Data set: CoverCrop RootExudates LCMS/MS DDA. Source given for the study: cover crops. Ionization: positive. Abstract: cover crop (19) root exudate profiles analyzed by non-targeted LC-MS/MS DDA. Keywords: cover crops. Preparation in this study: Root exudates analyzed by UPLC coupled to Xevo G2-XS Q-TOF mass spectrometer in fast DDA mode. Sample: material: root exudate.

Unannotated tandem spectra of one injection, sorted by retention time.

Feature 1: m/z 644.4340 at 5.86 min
BIG PEAKS [> 25 %]	228.165 / 329.045 / 409.782 / 454.108 / 465.326 / 503.173 / 599.057 / 601.356 / 627.353 / 637.417

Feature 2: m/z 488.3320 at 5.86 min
BIG PEAKS [> 25 %]	114.096 / 206.047 / 432.740
MID-SIZE PEAKS [5–25 %]	114.090 / 210.087 / 279.143 / 293.107 / 337.218 / 349.781 / 355.119

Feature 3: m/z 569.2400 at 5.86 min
BIG PEAKS [> 25 %]	421.229 / 421.254
MID-SIZE PEAKS [5–25 %]	114.089 / 129.024 / 251.139 / 341.245 / 400.102 / 448.761 / 468.335 / 485.010

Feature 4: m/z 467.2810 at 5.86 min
BIG PEAKS [> 25 %]	266.251 / 284.260 / 467.276
MID-SIZE PEAKS [5–25 %]	114.097 / 151.081 / 267.260 / 282.242 / 285.250 / 323.201 / 385.675

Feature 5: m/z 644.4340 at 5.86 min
BIG PEAKS [> 25 %]	644.435
MID-SIZE PEAKS [5–25 %]	117.065 / 207.067 / 305.139 / 495.853 / 540.242 / 579.295 / 601.330 / 622.917 / 636.506

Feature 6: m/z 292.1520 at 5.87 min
BIG PEAKS [> 25 %]	210.107
MID-SIZE PEAKS [5–25 %]	95.091 / 118.069 / 210.995 / 211.111 / 235.135 / 274.214
SMALL PEAKS [≤ 5 %]	183.094 / 201.128 / 275.222

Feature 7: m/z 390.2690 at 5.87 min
BIG PEAKS [> 25 %]	114.093 / 126.096 / 180.105 / 230.162 / 290.067 / 290.176 / 308.220 / 372.124 / 372.289 / 373.196

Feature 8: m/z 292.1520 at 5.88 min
BIG PEAKS [> 25 %]	210.108
MID-SIZE PEAKS [5–25 %]	134.063 / 176.149 / 211.003 / 211.107 / 218.122 / 235.133 / 246.225 / 274.216 / 275.232

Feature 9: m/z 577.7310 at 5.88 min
BIG PEAKS [> 25 %]	115.103 / 183.080 / 207.060 / 229.052 / 268.218 / 368.292 / 389.814 / 444.346 / 496.365 / 505.265

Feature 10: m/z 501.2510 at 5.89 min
BIG PEAKS [> 25 %]	114.092 / 149.024 / 207.064 / 207.081 / 265.101 / 265.115 / 277.067 / 356.170 / 425.080 / 443.097

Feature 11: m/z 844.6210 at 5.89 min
BIG PEAKS [> 25 %]	844.625
SMALL PEAKS [≤ 5 %]	413.196 / 465.276 / 504.159 / 547.204 / 735.156 / 762.437 / 799.208 / 834.774 / 835.818

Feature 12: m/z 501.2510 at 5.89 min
BIG PEAKS [> 25 %]	98.097 / 149.028 / 207.068 / 219.166 / 265.110 / 269.038 / 304.922 / 318.166 / 425.080 / 425.101

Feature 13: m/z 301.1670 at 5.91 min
BIG PEAKS [> 25 %]	100.117 / 110.104 / 131.097 / 145.100 / 175.972 / 179.105 / 219.039 / 219.152 / 232.112 / 274.150

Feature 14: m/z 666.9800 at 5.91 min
BIG PEAKS [> 25 %]	657.987 / 658.486 / 666.989
MID-SIZE PEAKS [5–25 %]	114.092 / 594.945 / 594.962 / 601.953 / 658.988 / 659.017 / 659.412

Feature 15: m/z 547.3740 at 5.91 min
BIG PEAKS [> 25 %]	114.092 / 207.068 / 228.162 / 298.251 / 304.889 / 359.297 / 361.318 / 449.237 / 529.390 / 547.370

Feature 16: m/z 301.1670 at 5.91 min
BIG PEAKS [> 25 %]	81.061 / 91.058 / 106.069 / 111.057 / 123.090 / 158.090 / 159.118 / 199.096 / 205.129 / 210.212

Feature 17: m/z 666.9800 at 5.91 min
BIG PEAKS [> 25 %]	114.094 / 471.358 / 514.768 / 594.963 / 601.444 / 601.952 / 657.996 / 658.993 / 659.494 / 660.470

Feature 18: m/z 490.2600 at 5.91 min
BIG PEAKS [> 25 %]	114.090 / 228.156 / 268.226 / 408.795 / 472.760
MID-SIZE PEAKS [5–25 %]	213.194 / 235.186 / 266.223 / 322.250 / 378.318

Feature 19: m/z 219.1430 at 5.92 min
BIG PEAKS [> 25 %]	119.088 / 121.103 / 133.103 / 143.082 / 203.141
MID-SIZE PEAKS [5–25 %]	91.058 / 105.071 / 107.086 / 161.097 / 162.130

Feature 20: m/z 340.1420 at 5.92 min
BIG PEAKS [> 25 %]	149.023 / 177.066 / 259.145 / 259.162 / 293.176 / 295.152
MID-SIZE PEAKS [5–25 %]	153.078 / 155.113 / 192.088 / 295.168

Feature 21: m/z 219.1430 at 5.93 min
BIG PEAKS [> 25 %]	93.074 / 119.088 / 121.102 / 121.111 / 133.065 / 133.100 / 145.105 / 159.119 / 162.132 / 203.149

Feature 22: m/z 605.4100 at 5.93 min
BIG PEAKS [> 25 %]	97.070 / 114.095 / 207.060 / 207.072 / 305.068 / 333.204 / 403.104 / 474.234 / 559.296 / 588.350

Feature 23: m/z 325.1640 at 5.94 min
BIG PEAKS [> 25 %]	225.107 / 243.117
MID-SIZE PEAKS [5–25 %]	226.110
SMALL PEAKS [≤ 5 %]	113.017 / 244.120

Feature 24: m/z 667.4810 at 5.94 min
BIG PEAKS [> 25 %]	209.176 / 377.179 / 481.905 / 494.152 / 594.964 / 601.948 / 645.770 / 658.496 / 658.983 / 659.504

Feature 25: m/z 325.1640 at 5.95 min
BIG PEAKS [> 25 %]	225.107 / 243.116
MID-SIZE PEAKS [5–25 %]	226.114 / 307.186
SMALL PEAKS [≤ 5 %]	113.019 / 226.105 / 244.171

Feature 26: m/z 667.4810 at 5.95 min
BIG PEAKS [> 25 %]	114.093 / 265.106 / 322.258 / 455.322 / 517.330 / 651.666 / 657.978 / 658.490 / 658.993 / 659.474

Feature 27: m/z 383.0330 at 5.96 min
BIG PEAKS [> 25 %]	285.963 / 300.985
MID-SIZE PEAKS [5–25 %]	114.094 / 129.059 / 149.026 / 207.064 / 209.071 / 301.154 / 301.992 / 368.040

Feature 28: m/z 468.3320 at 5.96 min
BIG PEAKS [> 25 %]	114.090 / 114.097 / 157.059 / 171.082 / 207.064 / 213.172 / 268.714 / 269.232 / 285.267 / 324.754

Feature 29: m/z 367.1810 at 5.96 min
BIG PEAKS [> 25 %]	210.187 / 309.294
MID-SIZE PEAKS [5–25 %]	100.115 / 114.092 / 249.079 / 253.118 / 285.091 / 309.280 / 309.312 / 349.200

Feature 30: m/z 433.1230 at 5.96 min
BIG PEAKS [> 25 %]	114.096 / 184.168 / 207.060 / 207.097 / 210.149 / 215.053 / 247.054 / 247.070 / 319.221 / 352.153

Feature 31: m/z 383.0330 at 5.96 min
BIG PEAKS [> 25 %]	285.967 / 300.984
MID-SIZE PEAKS [5–25 %]	149.023 / 150.033 / 151.027 / 283.142 / 285.957 / 301.157 / 301.986 / 323.144

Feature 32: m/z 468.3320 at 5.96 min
BIG PEAKS [> 25 %]	114.089 / 149.025 / 207.066 / 210.153 / 266.216 / 267.253 / 268.720 / 285.260 / 396.328 / 398.342

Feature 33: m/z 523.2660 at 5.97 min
BIG PEAKS [> 25 %]	114.090 / 149.029 / 194.131 / 196.176 / 207.058 / 393.055 / 411.952 / 455.801 / 465.224 / 506.215

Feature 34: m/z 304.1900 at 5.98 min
BIG PEAKS [> 25 %]	177.130 / 194.155 / 276.231 / 277.239
MID-SIZE PEAKS [5–25 %]	100.112 / 107.089 / 149.139 / 187.119 / 222.172 / 245.162

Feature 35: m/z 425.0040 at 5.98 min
BIG PEAKS [> 25 %]	114.089 / 114.097 / 229.048
MID-SIZE PEAKS [5–25 %]	112.112 / 121.023 / 149.023 / 171.004 / 219.027 / 241.069 / 322.246

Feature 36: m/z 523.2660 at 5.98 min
BIG PEAKS [> 25 %]	114.094 / 151.120 / 196.170 / 245.090 / 261.998 / 265.133 / 359.196 / 365.283 / 483.259 / 505.259

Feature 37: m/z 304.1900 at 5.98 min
BIG PEAKS [> 25 %]	177.132 / 194.155 / 276.233 / 277.240
MID-SIZE PEAKS [5–25 %]	135.118 / 136.114 / 149.134 / 176.158 / 180.190 / 205.156

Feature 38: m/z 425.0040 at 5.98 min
BIG PEAKS [> 25 %]	114.095 / 171.012 / 229.050
MID-SIZE PEAKS [5–25 %]	97.100 / 151.161 / 213.197 / 227.204 / 279.150 / 298.175 / 407.178

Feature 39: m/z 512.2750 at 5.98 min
BIG PEAKS [> 25 %]	114.089 / 181.038 / 207.069 / 211.110 / 241.200 / 414.248 / 427.242 / 431.197 / 454.219 / 512.281

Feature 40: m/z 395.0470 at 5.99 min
BIG PEAKS [> 25 %]	149.024 / 207.066 / 229.047
MID-SIZE PEAKS [5–25 %]	171.007 / 212.201
SMALL PEAKS [≤ 5 %]	121.030 / 185.057 / 208.068 / 212.209 / 230.051

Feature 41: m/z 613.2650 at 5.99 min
BIG PEAKS [> 25 %]	207.064 / 222.156 / 309.110 / 411.693 / 424.233 / 465.260 / 465.289 / 549.884 / 570.348 / 595.206

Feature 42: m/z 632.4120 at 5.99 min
BIG PEAKS [> 25 %]	159.066 / 202.083 / 309.258 / 354.148 / 496.178 / 521.190 / 567.208 / 617.745 / 621.101 / 623.464

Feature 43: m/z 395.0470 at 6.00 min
BIG PEAKS [> 25 %]	149.024 / 207.066 / 229.047
MID-SIZE PEAKS [5–25 %]	171.006
SMALL PEAKS [≤ 5 %]	150.028 / 208.068 / 212.199 / 230.053

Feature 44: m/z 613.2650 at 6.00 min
BIG PEAKS [> 25 %]	207.061 / 265.121 / 266.118 / 272.093 / 379.151 / 405.191 / 408.285 / 448.825 / 453.196 / 465.264

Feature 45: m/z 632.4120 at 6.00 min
BIG PEAKS [> 25 %]	147.072 / 253.116 / 265.108 / 436.976 / 459.289 / 575.444 / 607.088 / 615.289 / 615.408 / 624.955

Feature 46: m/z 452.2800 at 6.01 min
BIG PEAKS [> 25 %]	113.025 / 114.096 / 171.066 / 204.982
MID-SIZE PEAKS [5–25 %]	110.067 / 133.088 / 265.113 / 265.205 / 326.281 / 346.186

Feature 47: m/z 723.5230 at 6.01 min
BIG PEAKS [> 25 %]	114.096 / 192.173 / 341.254 / 417.182 / 510.895 / 527.823 / 594.957 / 659.481 / 715.037 / 715.547

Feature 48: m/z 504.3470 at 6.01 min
BIG PEAKS [> 25 %]	114.093 / 149.030 / 207.063 / 220.146 / 265.108 / 321.142 / 341.240 / 419.066 / 445.842 / 487.217

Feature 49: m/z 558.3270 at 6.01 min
BIG PEAKS [> 25 %]	133.087 / 347.201 / 462.042
MID-SIZE PEAKS [5–25 %]	114.097 / 117.056 / 194.053 / 207.066 / 303.183 / 510.694 / 541.318

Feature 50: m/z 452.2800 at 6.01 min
BIG PEAKS [> 25 %]	113.023 / 171.065 / 204.983 / 452.279
MID-SIZE PEAKS [5–25 %]	104.998 / 131.079 / 149.023 / 171.071 / 265.107 / 378.295

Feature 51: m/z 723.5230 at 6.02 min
BIG PEAKS [> 25 %]	228.158 / 341.244 / 620.418 / 634.449 / 649.504 / 651.497 / 714.531 / 715.019 / 715.527 / 716.019

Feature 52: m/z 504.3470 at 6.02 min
BIG PEAKS [> 25 %]	114.095 / 114.101 / 133.085 / 144.077 / 196.175 / 207.071 / 297.253 / 302.991 / 306.213 / 407.177

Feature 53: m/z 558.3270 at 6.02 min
BIG PEAKS [> 25 %]	99.050 / 133.088 / 268.220 / 434.068
MID-SIZE PEAKS [5–25 %]	99.041 / 133.101 / 207.084 / 257.036 / 485.840 / 514.227

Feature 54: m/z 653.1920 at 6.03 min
BIG PEAKS [> 25 %]	173.136 / 277.077 / 341.237 / 361.259 / 435.706 / 461.138 / 462.145 / 496.356 / 549.157 / 644.986

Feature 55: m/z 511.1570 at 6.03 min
BIG PEAKS [> 25 %]	115.097 / 140.068 / 140.074 / 164.083 / 287.113 / 326.987 / 338.906 / 360.796 / 385.021 / 451.254

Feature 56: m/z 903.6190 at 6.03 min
BIG PEAKS [> 25 %]	903.617
SMALL PEAKS [≤ 5 %]	538.174 / 672.149 / 696.616 / 739.265 / 753.273 / 756.233 / 792.297 / 806.953 / 898.786

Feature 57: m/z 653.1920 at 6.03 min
BIG PEAKS [> 25 %]	265.104 / 282.139 / 421.116 / 461.142 / 461.161 / 479.167 / 637.473 / 644.468
MID-SIZE PEAKS [5–25 %]	207.062 / 594.425

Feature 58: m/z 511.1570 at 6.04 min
BIG PEAKS [> 25 %]	100.112 / 114.092 / 207.070 / 228.160 / 247.071 / 265.954 / 267.168 / 287.123 / 385.018 / 494.198

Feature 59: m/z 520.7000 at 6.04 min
BIG PEAKS [> 25 %]	114.092
MID-SIZE PEAKS [5–25 %]	210.158 / 228.156 / 248.718 / 265.110 / 268.212 / 324.748 / 341.240 / 436.328 / 452.359

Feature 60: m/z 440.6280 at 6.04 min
BIG PEAKS [> 25 %]	114.091 / 149.025 / 207.071 / 268.227 / 297.267
MID-SIZE PEAKS [5–25 %]	112.114 / 210.144 / 212.078 / 215.065 / 275.108

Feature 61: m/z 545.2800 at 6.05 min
BIG PEAKS [> 25 %]	114.091 / 207.066 / 227.104 / 228.163 / 265.103 / 266.171 / 268.216 / 322.262 / 443.331 / 481.388

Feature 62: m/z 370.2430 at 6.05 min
BIG PEAKS [> 25 %]	100.112 / 114.091 / 149.028 / 196.170 / 210.156
MID-SIZE PEAKS [5–25 %]	105.043 / 114.099 / 161.098 / 271.076 / 331.137

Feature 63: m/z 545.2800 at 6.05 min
BIG PEAKS [> 25 %]	105.037 / 121.037 / 207.063 / 261.142 / 261.229 / 265.108 / 266.177 / 291.128 / 463.215 / 527.223

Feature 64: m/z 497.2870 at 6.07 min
BIG PEAKS [> 25 %]	114.091 / 149.019 / 207.064 / 207.073 / 247.102 / 265.107 / 276.738 / 283.239 / 397.304 / 497.281

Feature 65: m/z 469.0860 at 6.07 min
BIG PEAKS [> 25 %]	114.092 / 149.030 / 207.064 / 207.072 / 229.048 / 267.262 / 282.102 / 326.284 / 350.135 / 403.280

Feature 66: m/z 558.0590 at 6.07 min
BIG PEAKS [> 25 %]	114.092 / 133.087 / 210.152 / 223.161 / 228.158 / 333.783 / 437.840 / 473.371 / 516.765 / 540.091

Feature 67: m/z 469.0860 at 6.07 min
BIG PEAKS [> 25 %]	100.117 / 114.092 / 207.066 / 214.210 / 229.045 / 255.734 / 380.145 / 386.923 / 410.223 / 453.371

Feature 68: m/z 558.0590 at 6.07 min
BIG PEAKS [> 25 %]	210.151 / 228.160 / 324.762 / 341.250 / 381.302 / 387.991 / 435.335 / 443.017 / 510.375 / 541.420

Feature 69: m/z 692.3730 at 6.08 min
BIG PEAKS [> 25 %]	109.106 / 265.106 / 381.062 / 396.802 / 406.197 / 452.150 / 511.330 / 545.257 / 618.306 / 674.216

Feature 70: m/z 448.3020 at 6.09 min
BIG PEAKS [> 25 %]	114.090 / 149.024 / 207.064 / 255.147 / 265.107 / 270.177 / 275.214 / 358.805 / 374.192 / 400.209

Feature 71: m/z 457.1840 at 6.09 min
BIG PEAKS [> 25 %]	149.023 / 149.072 / 381.061
MID-SIZE PEAKS [5–25 %]	121.034 / 174.997 / 207.066 / 233.043 / 233.094 / 323.108 / 440.305

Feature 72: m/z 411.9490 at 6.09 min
BIG PEAKS [> 25 %]	114.090 / 114.096 / 149.027 / 187.006 / 266.247 / 297.042
MID-SIZE PEAKS [5–25 %]	100.113 / 210.150 / 213.193 / 221.158

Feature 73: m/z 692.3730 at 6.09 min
BIG PEAKS [> 25 %]	136.094 / 365.030 / 422.223 / 478.046 / 485.684 / 553.314 / 575.880 / 632.255 / 675.252 / 685.014

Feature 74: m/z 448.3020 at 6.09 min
BIG PEAKS [> 25 %]	114.092 / 149.021 / 200.106 / 207.065 / 210.150 / 252.104 / 265.105 / 270.162 / 314.283 / 367.194

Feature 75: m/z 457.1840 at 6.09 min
BIG PEAKS [> 25 %]	149.025 / 149.072 / 207.067 / 381.059 / 381.072
MID-SIZE PEAKS [5–25 %]	176.012 / 323.114 / 355.181 / 366.929 / 399.168

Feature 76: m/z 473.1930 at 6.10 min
BIG PEAKS [> 25 %]	114.091 / 195.193 / 196.172 / 207.074 / 265.116 / 309.268 / 345.294 / 354.669 / 407.787 / 473.197

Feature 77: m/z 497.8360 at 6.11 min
BIG PEAKS [> 25 %]	114.088 / 114.097 / 207.065 / 209.161 / 228.162 / 265.112 / 301.270 / 346.109 / 415.237 / 480.321

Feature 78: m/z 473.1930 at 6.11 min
BIG PEAKS [> 25 %]	114.090 / 114.097 / 127.122 / 178.101 / 245.097 / 322.252 / 370.232 / 392.195 / 439.363 / 473.189

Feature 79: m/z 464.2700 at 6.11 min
BIG PEAKS [> 25 %]	114.089 / 121.077 / 133.094 / 162.046 / 208.080 / 213.201 / 262.186 / 407.161 / 447.249 / 464.271

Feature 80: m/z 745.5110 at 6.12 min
BIG PEAKS [> 25 %]	745.513
SMALL PEAKS [≤ 5 %]	207.069 / 267.098 / 419.105 / 447.072 / 460.197 / 666.373 / 676.158 / 714.490 / 737.457

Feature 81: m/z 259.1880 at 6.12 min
BIG PEAKS [> 25 %]	95.057 / 98.103 / 103.058 / 150.130 / 150.139 / 160.113 / 177.139 / 177.158 / 232.139 / 242.160

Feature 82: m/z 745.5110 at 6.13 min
BIG PEAKS [> 25 %]	745.515
SMALL PEAKS [≤ 5 %]	257.069 / 435.194 / 533.318 / 539.247 / 617.986 / 619.598 / 674.177 / 683.269 / 738.540

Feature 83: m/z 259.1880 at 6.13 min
BIG PEAKS [> 25 %]	95.059 / 133.101 / 150.131 / 157.101 / 159.073 / 170.123 / 177.008 / 177.076 / 177.141 / 192.101

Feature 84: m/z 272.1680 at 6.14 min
BIG PEAKS [> 25 %]	230.144 / 230.151 / 230.161 / 231.157
MID-SIZE PEAKS [5–25 %]	174.089 / 188.147 / 214.121 / 242.157 / 244.206 / 258.738

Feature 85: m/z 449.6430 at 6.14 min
BIG PEAKS [> 25 %]	114.093 / 196.167 / 210.146 / 266.216 / 268.214
MID-SIZE PEAKS [5–25 %]	148.123 / 177.165 / 209.170 / 211.099 / 212.183

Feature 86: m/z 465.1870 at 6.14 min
BIG PEAKS [> 25 %]	282.242
MID-SIZE PEAKS [5–25 %]	137.070 / 155.124 / 265.228 / 283.249 / 337.132 / 365.155
SMALL PEAKS [≤ 5 %]	114.093 / 156.146 / 362.275

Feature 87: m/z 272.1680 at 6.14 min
BIG PEAKS [> 25 %]	230.157
MID-SIZE PEAKS [5–25 %]	214.126 / 231.155 / 242.153
SMALL PEAKS [≤ 5 %]	158.091 / 172.112 / 175.124 / 188.146 / 215.129 / 243.171

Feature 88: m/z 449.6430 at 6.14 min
BIG PEAKS [> 25 %]	100.115 / 114.091 / 114.102 / 209.164 / 212.174 / 268.219
MID-SIZE PEAKS [5–25 %]	149.032 / 213.201 / 324.754 / 441.294

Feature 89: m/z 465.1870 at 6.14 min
BIG PEAKS [> 25 %]	282.245 / 465.181
MID-SIZE PEAKS [5–25 %]	100.113 / 114.092 / 155.136 / 213.091 / 283.240 / 380.276 / 443.224 / 447.230

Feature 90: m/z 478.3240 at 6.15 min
BIG PEAKS [> 25 %]	114.092 / 114.096 / 115.094 / 166.172 / 207.064 / 210.146 / 225.119 / 276.727 / 326.288 / 377.220

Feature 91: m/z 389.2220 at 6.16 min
BIG PEAKS [> 25 %]	100.111 / 114.095 / 140.078 / 161.097 / 265.196 / 290.174 / 291.208 / 308.197 / 308.222 / 372.216

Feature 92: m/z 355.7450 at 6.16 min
BIG PEAKS [> 25 %]	114.092 / 266.218
MID-SIZE PEAKS [5–25 %]	121.105 / 166.124 / 177.127 / 191.085 / 196.176 / 202.129 / 300.276 / 329.225

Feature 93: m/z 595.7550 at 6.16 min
BIG PEAKS [> 25 %]	114.095 / 333.268 / 354.250 / 355.231 / 396.327 / 397.309 / 425.197 / 500.876 / 510.058 / 579.437

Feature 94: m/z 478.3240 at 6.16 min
BIG PEAKS [> 25 %]	114.089 / 114.095 / 220.184 / 265.103
MID-SIZE PEAKS [5–25 %]	101.087 / 111.048 / 226.081 / 278.218 / 326.289 / 370.789

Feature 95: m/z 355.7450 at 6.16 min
BIG PEAKS [> 25 %]	114.091 / 329.220
MID-SIZE PEAKS [5–25 %]	97.066 / 100.112 / 160.049 / 196.170 / 270.078 / 274.132 / 274.148 / 275.172

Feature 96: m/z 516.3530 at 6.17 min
BIG PEAKS [> 25 %]	114.092 / 140.081 / 210.149 / 265.109 / 303.238 / 325.246 / 371.177 / 383.116 / 444.353 / 456.205

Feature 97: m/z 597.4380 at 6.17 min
BIG PEAKS [> 25 %]	397.309 / 580.448
MID-SIZE PEAKS [5–25 %]	247.133 / 283.241 / 396.319 / 396.337 / 398.309 / 579.433 / 579.456 / 581.436

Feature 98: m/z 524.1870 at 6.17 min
BIG PEAKS [> 25 %]	114.090 / 114.100 / 207.064 / 232.074 / 261.087 / 286.121 / 315.141 / 377.184 / 379.298 / 443.865

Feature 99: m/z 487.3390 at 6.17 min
BIG PEAKS [> 25 %]	114.091 / 207.064 / 220.187 / 228.160 / 250.159
MID-SIZE PEAKS [5–25 %]	155.130 / 233.101 / 265.104 / 369.814 / 411.329

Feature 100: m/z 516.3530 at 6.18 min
BIG PEAKS [> 25 %]	114.092 / 196.164 / 207.060 / 210.147 / 340.265 / 397.308 / 417.070 / 418.182 / 443.331 / 450.326
